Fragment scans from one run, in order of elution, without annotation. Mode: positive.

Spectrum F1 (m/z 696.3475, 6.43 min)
696.352 100
615.323 8
539.312 13
538.323 12
537.308 61
358.667 44
358.166 66
354.276 15
354.248 7
353.269 87
339.070 7
335.261 13
335.187 15
317.184 7
311.065 8
293.056 15
277.138 18
261.220 34
251.050 7
243.201 8
227.022 10
177.164 9
156.037 17
135.111 9
131.004 13
123.117 10
109.098 7
85.028 8

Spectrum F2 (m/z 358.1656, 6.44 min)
358.168 100
340.655 4
335.188 6
317.178 5
311.066 4
293.056 8
277.137 12
262.035 4
261.048 3
251.047 5
228.057 13
217.037 4
199.040 3
196.113 4
185.019 3
182.033 3
168.025 3
158.999 3
156.037 9
155.033 3
147.115 5
133.094 3
121.103 8
117.012 3
99.044 3
97.026 3
85.027 3
79.053 6

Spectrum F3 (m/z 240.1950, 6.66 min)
240.197 100
229.091 20
220.902 7
213.265 15
206.096 10
205.109 13
195.970 9
195.016 5
186.924 7
177.977 9
176.024 12
163.072 5
149.972 7
137.096 6
135.117 12
116.981 9
116.009 7
98.987 12
93.073 10

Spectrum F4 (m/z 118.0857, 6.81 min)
118.087 100
94.943 5

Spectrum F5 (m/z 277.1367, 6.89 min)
277.137 100
273.116 7
265.166 5
252.015 6
241.093 5
235.166 5
219.096 6
207.964 5
196.112 10
177.008 8
171.136 5
163.066 6
157.039 5
156.037 25
147.133 7
147.114 8
147.032 11
138.025 6
135.115 17
125.996 5
123.112 5
119.059 5
109.026 5
105.067 5
95.082 7
93.072 5
83.090 7
79.055 6

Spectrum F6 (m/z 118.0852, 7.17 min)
118.088 100
95.516 17

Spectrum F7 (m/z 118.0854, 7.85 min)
118.086 100
112.978 5

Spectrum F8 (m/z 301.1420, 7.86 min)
301.143 100
298.175 8
295.903 9
279.113 18
277.910 11
275.143 12
263.976 11
258.977 19
245.158 11
243.899 15
237.911 12
220.012 11
218.946 11
217.972 13
211.149 11
202.986 8
195.099 22
190.959 9
188.976 8
177.953 9
176.152 13
175.119 10
173.989 8
161.129 8
158.835 9
153.082 14
125.098 11
98.976 10

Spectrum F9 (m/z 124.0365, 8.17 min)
124.037 100
116.971 25
107.057 38

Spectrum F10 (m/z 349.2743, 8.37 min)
349.279 100
332.271 6
311.145 6
306.079 3
295.956 4
294.201 5
293.214 29
268.016 6
224.878 3
189.163 4
179.144 4
163.115 3
149.132 3
136.080 2
123.080 14
109.094 3
109.065 4

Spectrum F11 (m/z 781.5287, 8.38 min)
781.528 100
778.581 3
778.133 2
777.612 2
777.561 4
761.578 2
760.538 2
736.025 2
719.059 2
705.864 2
702.716 2
697.653 3
623.322 2
623.259 2
552.325 2
547.992 2
527.379 2
522.642 1
502.896 3
501.252 3
484.930 3
477.668 2
435.050 2
418.989 2
349.268 2
295.951 2
291.142 3
222.137 1

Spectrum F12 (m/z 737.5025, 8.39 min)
737.500 100
735.465 3
735.331 2
734.542 2
733.512 1
722.183 1
718.358 1
694.431 3
688.511 2
686.174 1
681.953 1
681.431 1
667.659 1
591.209 2
588.595 2
502.989 1
483.252 1
469.800 2
422.099 2
399.751 2
398.047 1
385.020 1
318.058 1
282.983 1
263.928 2
257.902 1
253.121 2
188.006 1

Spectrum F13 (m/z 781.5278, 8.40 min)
781.528 100
777.557 8
770.670 8
763.543 5
740.989 5
740.185 7
738.044 7
737.149 12
732.646 8
714.900 9
700.444 6
695.993 9
693.974 7
633.322 12
625.844 9
620.966 5
468.082 8
424.752 7
423.029 7
342.072 8
328.122 6
299.195 10
245.068 10
140.086 9

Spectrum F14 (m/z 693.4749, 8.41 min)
693.475 100
690.491 2
688.505 2
673.508 1
649.449 1
647.929 1
610.447 2
593.121 1
591.246 1
585.980 2
543.322 1
541.961 1
525.599 1
519.811 1
502.451 2
485.877 1
462.907 1
439.768 1
423.968 1
403.072 1
309.875 2
271.886 1
243.953 1
197.008 2
186.097 1
147.044 3
135.088 2
133.099 2

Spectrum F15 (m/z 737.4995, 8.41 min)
737.504 100
734.545 3
693.320 3
650.435 3
649.960 2
632.759 6
632.194 4
620.122 2
589.372 4
541.733 3
529.853 3
496.718 5
456.814 3
446.156 3
394.976 3
383.159 6
381.204 3
379.126 3
352.190 4
245.840 4
224.952 5
157.121 3
155.987 3

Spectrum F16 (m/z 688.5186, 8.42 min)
688.518 100
672.491 27
672.457 9
671.523 13
671.487 12
598.721 20
589.828 13
565.730 10
560.371 21
547.652 12
545.535 12
541.775 14
503.306 14
411.127 14
366.796 15
351.171 12
337.073 13
277.087 16
257.243 13
109.099 17
89.057 35
85.108 18

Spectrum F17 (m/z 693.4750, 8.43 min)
693.471 100
690.544 4
657.900 3
531.407 4
506.099 2
478.960 4
383.414 3
361.929 3
361.815 3
338.866 3
325.897 2
308.053 3
283.056 5
269.171 6
182.974 3
146.998 5
118.093 4

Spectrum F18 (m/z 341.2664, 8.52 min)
341.267 100
327.069 12
323.247 11
293.950 10
240.966 4
184.994 6
159.003 6
84.958 6

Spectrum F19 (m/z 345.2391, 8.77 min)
345.240 100
343.171 7
333.075 7
321.102 5
312.222 12
312.101 7
311.913 6
305.914 8
302.092 7
288.199 5
285.073 8
283.897 6
271.098 9
268.903 9
227.196 8
221.193 6
215.995 5
215.052 9
213.067 9
205.038 7
185.082 6
177.007 6
172.005 6
164.968 7
158.927 5
153.966 9
150.965 8
133.096 9

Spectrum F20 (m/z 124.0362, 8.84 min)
124.086 100
124.037 39
123.952 15
123.083 6
123.057 8

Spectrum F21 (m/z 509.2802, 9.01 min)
489.826 37
453.216 73
442.490 83
383.031 47
308.859 100
261.140 73
258.027 63
256.973 73
253.991 60
173.115 60
90.975 77

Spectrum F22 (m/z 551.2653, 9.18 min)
551.267 100
549.252 11
541.835 2
537.017 2
534.267 3
533.245 3
526.998 3
526.490 2
516.742 2
498.499 2
496.092 2
475.797 2
471.246 2
464.225 2
463.206 4
437.923 2
422.240 2
421.244 2
413.983 2
412.199 2
405.173 2
379.215 2
336.109 2
328.182 2
318.143 2
251.155 2
237.137 2
168.039 2

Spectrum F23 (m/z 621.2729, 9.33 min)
621.270 100
594.275 2
593.277 6
579.446 1
561.354 1
549.245 3
548.234 3
547.232 12
531.242 2
529.233 2
522.248 1
521.255 7
520.251 2
519.242 5
505.219 1
475.239 2
475.197 4
474.199 2
461.203 1
448.244 2
447.218 3
446.217 1
445.202 2
433.204 5
432.181 2
431.191 3
405.199 2
403.198 2

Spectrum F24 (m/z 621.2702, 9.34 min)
621.269 100
593.272 4
549.246 3
548.237 3
547.230 10
521.247 2
520.217 2
519.243 9
505.220 2
504.216 2
476.245 2
475.217 2
474.205 2
448.237 3
447.213 3
446.212 3
434.204 2
433.201 3
431.186 2
429.203 2
421.243 1
420.203 2
419.194 2
418.169 2
415.104 1
406.216 1
403.183 2
285.143 2

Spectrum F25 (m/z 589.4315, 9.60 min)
589.439 100
586.335 6
586.128 6
574.919 9
549.640 10
547.080 7
518.010 11
487.970 10
468.737 7
442.205 6
421.234 7
404.955 5
280.064 11
178.931 7
97.067 16
90.061 19

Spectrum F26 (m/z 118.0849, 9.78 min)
118.085 100
85.944 12
76.931 10

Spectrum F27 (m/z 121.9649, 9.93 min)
121.963 100
104.890 6
102.038 9
81.045 8

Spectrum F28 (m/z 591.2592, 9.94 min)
591.261 100
589.264 8
583.399 9
533.233 8
532.250 10
531.226 11
515.241 6
513.241 8
500.217 6
488.234 12
487.247 25
486.240 10
474.236 9
474.203 5
472.246 6
459.254 12
445.249 7
445.187 6
444.224 11
433.192 6
430.233 6
430.198 8
416.189 6
369.133 5
361.163 7
345.094 5
261.143 6
213.155 6

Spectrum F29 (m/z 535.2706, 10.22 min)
535.269 100
508.283 5
507.282 5
492.004 3
461.256 3
461.227 4
449.209 5
448.233 8
447.218 23
443.295 3
437.250 5
436.265 3
435.251 4
434.212 3
433.240 9
433.196 6
421.233 5
420.231 7
412.077 3
406.228 3
405.204 6
404.192 4
397.081 3
392.207 3
277.162 3
235.101 3
233.105 3
218.933 3

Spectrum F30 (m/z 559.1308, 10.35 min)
559.130 100
557.295 4
556.290 2
555.057 2
544.469 2
497.282 3
495.189 3
448.867 2
375.067 4
371.093 3
360.060 2
355.067 2
354.183 2
336.985 2
304.793 2
299.061 2
285.013 2
274.978 2
269.974 3
242.197 5
227.048 2
225.045 3
224.072 3
223.093 2
175.033 3
147.048 3

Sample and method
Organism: Citrus medica
Acquired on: maXis 4G
Preparation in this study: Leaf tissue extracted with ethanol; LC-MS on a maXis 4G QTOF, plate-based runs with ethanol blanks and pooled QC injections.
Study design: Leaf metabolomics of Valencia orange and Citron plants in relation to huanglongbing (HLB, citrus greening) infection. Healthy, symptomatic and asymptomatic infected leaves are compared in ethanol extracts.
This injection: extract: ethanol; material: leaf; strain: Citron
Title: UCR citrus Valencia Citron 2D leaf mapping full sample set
